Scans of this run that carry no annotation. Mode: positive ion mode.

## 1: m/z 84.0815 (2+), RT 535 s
# top (50-100%)
84.081
# mid (4-15%)
56.050
# low (0-4%)
55.055; 67.055; 69.503; 69.641; 72.493; 72.591; 75.694; 78.920; 79.022; 82.573; 86.360; 86.370

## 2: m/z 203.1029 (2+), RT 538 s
# top (50-100%)
116.071; 203.103
# high (15-50%)
60.045; 70.066
# mid (4-15%)
185.092

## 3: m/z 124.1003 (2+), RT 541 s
# top (50-100%)
77.092
# high (15-50%)
59.069
# low (0-4%)
124.100

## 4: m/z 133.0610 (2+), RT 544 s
# top (50-100%)
90.056; 115.051
# high (15-50%)
72.045; 73.040; 87.100
# mid (4-15%)
78.532; 78.738; 82.097; 85.763; 85.916; 86.361; 87.027; 96.222; 100.059

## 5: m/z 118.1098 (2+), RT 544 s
# top (50-100%)
72.082
# high (15-50%)
55.055

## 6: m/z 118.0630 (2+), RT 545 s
# top (50-100%)
72.082
# high (15-50%)
55.055

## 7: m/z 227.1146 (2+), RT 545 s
# top (50-100%)
110.072; 156.077; 227.115
# high (15-50%)
209.104
# mid (4-15%)
70.066; 83.061; 84.045; 95.061; 116.071; 166.061; 181.109; 192.076
# low (0-4%)
154.395

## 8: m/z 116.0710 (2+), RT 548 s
# top (50-100%)
70.066
# high (15-50%)
116.071

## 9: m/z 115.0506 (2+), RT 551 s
# top (50-100%)
73.040; 115.051
# high (15-50%)
55.019; 70.030; 72.045
# mid (4-15%)
56.014; 61.041; 98.024

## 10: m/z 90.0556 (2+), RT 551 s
# top (50-100%)
72.045; 72.082; 90.056
# mid (4-15%)
74.507; 77.761; 77.779; 77.851; 81.252; 81.277; 85.010; 85.048; 93.269; 93.300; 107.871

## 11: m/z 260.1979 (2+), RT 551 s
# top (50-100%)
84.081; 129.102; 147.113; 260.197
# high (15-50%)
86.097; 130.087
# mid (4-15%)
69.071; 242.187
# low (0-4%)
101.108

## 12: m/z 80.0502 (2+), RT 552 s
# top (50-100%)
80.050
# low (0-4%)
53.039

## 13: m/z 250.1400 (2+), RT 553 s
# top (50-100%)
72.082; 118.087; 133.061
# high (15-50%)
90.056; 115.051
# mid (4-15%)
55.055; 232.119

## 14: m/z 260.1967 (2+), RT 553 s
# top (50-100%)
84.081; 147.113; 260.197
# high (15-50%)
86.097; 129.103; 130.086
# mid (4-15%)
69.071; 242.187
# low (0-4%)
243.170

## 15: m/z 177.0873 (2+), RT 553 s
# top (50-100%)
60.045; 74.061
# high (15-50%)
177.086
# mid (4-15%)
56.050; 84.045; 90.056; 131.081; 159.076

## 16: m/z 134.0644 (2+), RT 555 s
# top (50-100%)
91.059; 116.054
# high (15-50%)
90.056
# mid (4-15%)
58.934; 78.407; 78.512; 85.697; 85.726; 85.749; 85.757; 85.811; 94.179; 96.222; 121.781

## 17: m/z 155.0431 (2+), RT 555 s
# top (50-100%)
95.050; 155.043
# high (15-50%)
112.037
# mid (4-15%)
70.698; 71.050; 77.931; 77.943; 77.993; 81.495; 85.244; 85.332; 96.228; 121.791; 127.075

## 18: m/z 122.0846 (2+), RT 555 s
# top (50-100%)
75.076
# high (15-50%)
122.085

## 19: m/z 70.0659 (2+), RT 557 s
# top (50-100%)
70.066
# low (0-4%)
68.050

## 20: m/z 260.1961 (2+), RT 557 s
# top (50-100%)
84.081; 129.102; 147.113; 260.197
# high (15-50%)
86.097; 130.086
# mid (4-15%)
69.071; 242.186
# low (0-4%)
101.108; 214.108; 243.171

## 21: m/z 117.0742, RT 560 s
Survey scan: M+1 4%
# top (50-100%)
71.069
# high (15-50%)
70.066; 117.074

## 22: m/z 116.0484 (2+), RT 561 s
# top (50-100%)
70.066

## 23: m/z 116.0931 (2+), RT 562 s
# top (50-100%)
70.066

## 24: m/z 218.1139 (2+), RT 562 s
# top (50-100%)
84.045; 130.050; 147.076; 200.104; 201.087
# high (15-50%)
83.061; 84.081; 85.084; 90.055; 130.106; 184.061; 218.112
# mid (4-15%)
129.102; 172.097

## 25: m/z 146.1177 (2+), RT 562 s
# top (50-100%)
146.118
# high (15-50%)
55.055; 100.076; 101.060
# mid (4-15%)
59.050; 82.066; 83.050; 84.081; 128.107

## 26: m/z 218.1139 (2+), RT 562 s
# top (50-100%)
84.045; 130.050; 147.077; 200.104; 201.087
# high (15-50%)
83.061; 84.081; 85.085; 90.056; 130.106; 148.060; 184.061
# mid (4-15%)
89.072; 129.103

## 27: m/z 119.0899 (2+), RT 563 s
# top (50-100%)
73.085
# high (15-50%)
56.058; 72.081
# mid (4-15%)
55.055; 71.069; 91.055

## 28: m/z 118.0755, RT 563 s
# top (50-100%)
72.082
# mid (4-15%)
55.055; 70.066

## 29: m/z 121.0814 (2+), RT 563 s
# top (50-100%)
74.073
# high (15-50%)
74.079; 121.081
# mid (4-15%)
75.076

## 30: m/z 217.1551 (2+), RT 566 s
# top (50-100%)
84.081; 129.102; 217.155
# high (15-50%)
130.086; 147.113
# mid (4-15%)
70.066; 71.050; 154.123; 181.133; 199.144; 200.128

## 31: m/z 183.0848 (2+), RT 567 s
# top (50-100%)
137.079; 166.058
# high (15-50%)
92.058; 96.053; 120.053; 124.048; 148.047
# mid (4-15%)
91.055; 95.050; 119.050; 123.045; 136.076; 183.085

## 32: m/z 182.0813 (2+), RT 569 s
# top (50-100%)
136.076; 165.055
# high (15-50%)
91.055; 95.050; 119.049; 123.044; 147.044
# mid (4-15%)
182.081
# low (0-4%)
107.049

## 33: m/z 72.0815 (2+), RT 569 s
# top (50-100%)
55.055; 72.082
# high (15-50%)
57.058
# mid (4-15%)
53.040; 56.050

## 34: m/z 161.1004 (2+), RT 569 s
# top (50-100%)
143.090; 161.100
# high (15-50%)
80.058; 126.063
# mid (4-15%)
71.069; 79.055; 97.085; 98.061; 99.064; 108.053; 117.075

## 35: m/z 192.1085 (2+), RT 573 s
# top (50-100%)
145.100; 174.085
# high (15-50%)
98.078; 101.070; 127.076; 130.068; 146.081; 192.109
# mid (4-15%)
56.050; 100.076; 102.055; 128.071; 156.075
# low (0-4%)
114.073

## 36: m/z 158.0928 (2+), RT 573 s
# top (50-100%)
158.093
# high (15-50%)
70.066; 112.087
# low (0-4%)
71.069; 95.061; 116.071; 117.074; 140.071

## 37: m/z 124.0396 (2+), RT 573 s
# top (50-100%)
124.040
# mid (4-15%)
77.092; 80.050; 96.045
# low (0-4%)
53.039; 59.068; 75.076; 78.035; 96.053

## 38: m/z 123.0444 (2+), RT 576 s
# top (50-100%)
95.050
# high (15-50%)
123.044
# mid (4-15%)
53.040; 77.039; 100.025; 105.045

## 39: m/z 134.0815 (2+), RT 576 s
# top (50-100%)
88.076
# high (15-50%)
70.066
# mid (4-15%)
116.071; 134.081

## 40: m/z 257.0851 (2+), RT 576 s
# top (50-100%)
124.040; 125.043
# mid (4-15%)
57.035; 133.050; 134.053; 257.086
# low (0-4%)
73.029; 80.050; 81.054; 85.029

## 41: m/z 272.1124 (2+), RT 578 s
# top (50-100%)
272.113
# mid (4-15%)
87.045; 93.055; 122.060; 168.066; 208.097; 224.092; 254.102
# low (0-4%)
75.045; 85.029; 109.053; 110.061; 138.055; 186.077

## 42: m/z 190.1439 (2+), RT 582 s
# top (50-100%)
190.144
# mid (4-15%)
60.082; 67.055; 85.065; 144.138
# low (0-4%)
57.071; 58.066; 71.050; 85.029; 95.049; 127.096

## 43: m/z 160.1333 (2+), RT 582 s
# top (50-100%)
142.086; 160.133
# high (15-50%)
55.055; 60.082; 79.055; 96.081; 101.060; 125.060
# mid (4-15%)
59.050; 70.066; 83.050; 98.061; 114.092; 116.071

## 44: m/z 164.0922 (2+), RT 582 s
# top (50-100%)
118.087; 164.092
# high (15-50%)
88.076; 100.025; 100.076
# mid (4-15%)
70.066; 82.015; 118.035; 123.044; 146.081

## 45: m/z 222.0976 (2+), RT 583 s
# top (50-100%)
186.076; 204.087
# high (15-50%)
126.055; 138.055; 144.066; 158.081; 168.066
# mid (4-15%)
56.050; 84.045; 87.032; 96.045; 98.061; 140.071; 176.092

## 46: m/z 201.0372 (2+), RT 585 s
# top (50-100%)
201.037
# high (15-50%)
183.027
# mid (4-15%)
160.096
# low (0-4%)
58.933; 74.593; 77.799; 77.868; 81.349; 81.368; 81.374; 85.090; 85.111; 89.117; 142.086

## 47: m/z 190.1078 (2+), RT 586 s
# top (50-100%)
60.082; 67.055; 85.065; 144.138; 190.108
# high (15-50%)
57.071
# mid (4-15%)
57.034; 58.066; 71.050; 85.029; 95.050

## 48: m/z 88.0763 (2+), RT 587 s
# top (50-100%)
70.066; 88.076
# low (0-4%)
78.093; 78.098; 103.288

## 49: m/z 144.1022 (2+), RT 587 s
# top (50-100%)
144.102
# high (15-50%)
81.071; 109.065; 127.076
# mid (4-15%)
79.055; 98.061
# low (0-4%)
58.066; 77.943; 86.362; 91.055; 93.448; 96.223; 126.091; 132.339

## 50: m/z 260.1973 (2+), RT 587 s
# top (50-100%)
84.081; 260.197
# high (15-50%)
129.102; 243.171
# mid (4-15%)
56.050; 101.108; 147.113
# low (0-4%)
70.066; 86.097

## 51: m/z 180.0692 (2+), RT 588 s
# top (50-100%)
56.050; 134.027; 134.063; 163.042; 180.069
# high (15-50%)
61.011; 88.022; 102.055; 117.037; 162.076
# mid (4-15%)
79.196; 84.045; 85.029; 97.992

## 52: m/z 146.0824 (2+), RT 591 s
# top (50-100%)
60.082; 87.045

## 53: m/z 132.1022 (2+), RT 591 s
# top (50-100%)
86.097
# mid (4-15%)
69.071; 72.045

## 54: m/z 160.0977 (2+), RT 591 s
# top (50-100%)
55.055; 60.082; 101.060
# high (15-50%)
59.050; 83.050
# mid (4-15%)
58.066
# low (0-4%)
142.087

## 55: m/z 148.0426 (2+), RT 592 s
# top (50-100%)
74.007; 120.012; 148.043
# high (15-50%)
60.082; 89.049; 102.092
# mid (4-15%)
61.085; 71.050; 84.081; 87.045; 88.022; 88.048; 102.001

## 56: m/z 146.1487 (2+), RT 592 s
# top (50-100%)
60.082; 87.045

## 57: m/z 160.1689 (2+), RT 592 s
# top (50-100%)
55.055; 60.082; 101.060
# high (15-50%)
59.050; 83.050
# low (0-4%)
58.066

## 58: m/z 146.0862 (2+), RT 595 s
# top (50-100%)
87.045
# high (15-50%)
60.082

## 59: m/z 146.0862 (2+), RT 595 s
# top (50-100%)
60.082; 87.045

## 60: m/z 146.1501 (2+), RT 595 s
# top (50-100%)
60.082; 87.045

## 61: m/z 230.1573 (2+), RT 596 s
# top (50-100%)
230.158
# high (15-50%)
70.066
# mid (4-15%)
71.069; 143.090
# low (0-4%)
58.066; 60.082; 96.082; 97.085; 142.086

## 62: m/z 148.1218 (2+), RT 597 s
# top (50-100%)
148.123
# high (15-50%)
60.082; 74.007; 89.049; 120.012
# mid (4-15%)
61.085; 84.081; 88.022; 88.048; 102.001; 102.092
# low (0-4%)
62.088; 71.050; 87.045

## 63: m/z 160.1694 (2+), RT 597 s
# top (50-100%)
55.055; 60.082; 101.060
# high (15-50%)
59.050; 83.050
# mid (4-15%)
58.066

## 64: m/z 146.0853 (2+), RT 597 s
# top (50-100%)
60.082; 87.045

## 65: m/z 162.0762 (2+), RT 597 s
# top (50-100%)
60.082; 85.029; 103.039
# high (15-50%)
98.061; 102.092; 116.071; 162.077
# mid (4-15%)
55.055; 56.058; 57.034; 58.066; 102.055; 103.065; 144.065

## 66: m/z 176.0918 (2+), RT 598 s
# top (50-100%)
87.045; 112.076; 176.092
# high (15-50%)
90.056; 113.080; 130.086
# mid (4-15%)
69.034; 70.066; 71.069; 84.081; 158.081
# low (0-4%)
140.070

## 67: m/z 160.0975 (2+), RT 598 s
# top (50-100%)
55.055; 60.082; 101.060
# high (15-50%)
59.050; 83.050
# mid (4-15%)
58.066

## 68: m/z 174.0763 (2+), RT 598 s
# top (50-100%)
128.071
# high (15-50%)
82.066; 174.076
# mid (4-15%)
55.055

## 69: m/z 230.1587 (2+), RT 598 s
# top (50-100%)
230.158
# mid (4-15%)
70.066; 71.069
# low (0-4%)
58.066; 58.931; 60.082; 77.912; 77.936; 96.081; 97.085; 142.086; 143.090

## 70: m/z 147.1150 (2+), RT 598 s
# top (50-100%)
60.082; 87.045; 88.048
# high (15-50%)
61.085

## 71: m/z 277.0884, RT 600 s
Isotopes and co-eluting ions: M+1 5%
# top (50-100%)
277.089

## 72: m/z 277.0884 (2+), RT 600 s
# top (50-100%)
277.090

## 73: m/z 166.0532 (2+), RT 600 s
# top (50-100%)
74.024
# high (15-50%)
56.050; 75.027; 102.055; 149.027; 166.053

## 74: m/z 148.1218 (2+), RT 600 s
# top (50-100%)
148.123
# high (15-50%)
60.082; 74.007; 89.049; 120.012
# mid (4-15%)
61.085; 88.048; 102.001; 102.092
# low (0-4%)
71.050; 84.081; 87.045; 88.022

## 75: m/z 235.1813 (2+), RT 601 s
# top (50-100%)
86.097
# high (15-50%)
235.181
# mid (4-15%)
58.066

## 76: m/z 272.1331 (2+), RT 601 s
# top (50-100%)
93.055
# high (15-50%)
57.034; 75.045; 85.029; 145.050
# mid (4-15%)
69.034; 97.029; 127.039; 163.060; 255.107

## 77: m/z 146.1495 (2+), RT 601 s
# top (50-100%)
60.082; 87.045

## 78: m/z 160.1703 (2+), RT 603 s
# top (50-100%)
55.055; 60.082; 101.060
# high (15-50%)
59.050; 83.050
# mid (4-15%)
58.066

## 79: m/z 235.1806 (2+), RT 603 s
# top (50-100%)
86.097; 235.181
# mid (4-15%)
58.066

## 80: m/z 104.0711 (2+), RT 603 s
# top (50-100%)
58.066

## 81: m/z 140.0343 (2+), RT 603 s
# top (50-100%)
112.040; 140.034
# low (0-4%)
94.029

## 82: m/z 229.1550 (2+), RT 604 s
# top (50-100%)
229.155
# high (15-50%)
70.066
# mid (4-15%)
142.086
# low (0-4%)
58.066; 60.082; 68.050; 96.081; 114.056

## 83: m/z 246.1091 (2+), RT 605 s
# top (50-100%)
246.109
# mid (4-15%)
72.082; 84.081; 90.056; 129.102; 132.077; 147.113; 186.088
# low (0-4%)
55.055; 71.061; 87.056; 130.087; 140.082; 228.100

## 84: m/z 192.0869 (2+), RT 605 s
# top (50-100%)
146.081; 192.087
# high (15-50%)
82.066; 84.045; 128.071; 156.066; 174.075
# mid (4-15%)
100.076; 145.100

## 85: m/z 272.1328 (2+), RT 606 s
# top (50-100%)
93.055
# high (15-50%)
57.034; 75.045; 85.029
# mid (4-15%)
69.034; 79.193; 97.029; 127.039; 145.049; 163.060; 255.108

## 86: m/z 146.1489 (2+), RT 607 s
# top (50-100%)
60.082; 87.045

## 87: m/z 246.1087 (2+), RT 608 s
# top (50-100%)
246.109
# mid (4-15%)
72.082; 84.081; 90.056; 129.102; 132.077; 147.113; 186.087
# low (0-4%)
55.055; 71.061; 87.056; 130.086; 228.099; 228.171

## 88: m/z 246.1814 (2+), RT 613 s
# top (50-100%)
84.081; 129.102; 147.113; 246.181
# high (15-50%)
72.082; 130.086; 132.077
# mid (4-15%)
55.055; 87.056; 90.056; 101.108; 186.088; 228.099; 228.171

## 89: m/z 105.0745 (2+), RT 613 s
# top (50-100%)
59.069
# high (15-50%)
58.066
# low (0-4%)
78.592

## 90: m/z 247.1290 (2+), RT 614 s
# top (50-100%)
72.082
# high (15-50%)
55.055; 84.045; 148.060; 183.113; 229.119
# mid (4-15%)
84.081; 98.985; 102.056; 118.087; 124.087; 147.113; 148.117; 247.133

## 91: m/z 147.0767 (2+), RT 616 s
# top (50-100%)
60.082; 87.045; 88.048; 130.050
# high (15-50%)
61.085; 84.045; 101.017
# mid (4-15%)
84.081; 88.040; 101.072; 130.086; 147.077
# low (0-4%)
56.050; 75.471

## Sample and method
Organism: Homo sapiens
MS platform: Thermo Q Exactive HF hybrid Orbitrap
Preparation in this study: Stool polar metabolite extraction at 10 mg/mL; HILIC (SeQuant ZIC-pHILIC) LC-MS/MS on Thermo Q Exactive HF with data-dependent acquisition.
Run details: material: feces; clinical group: not peanut allergic (tolerant); time: infancy; allergic infant: Tolerant infant; chromatography: HILIC; SeQuant ZIC-pHILIC (150 x 2.1 mm,5um)
Study: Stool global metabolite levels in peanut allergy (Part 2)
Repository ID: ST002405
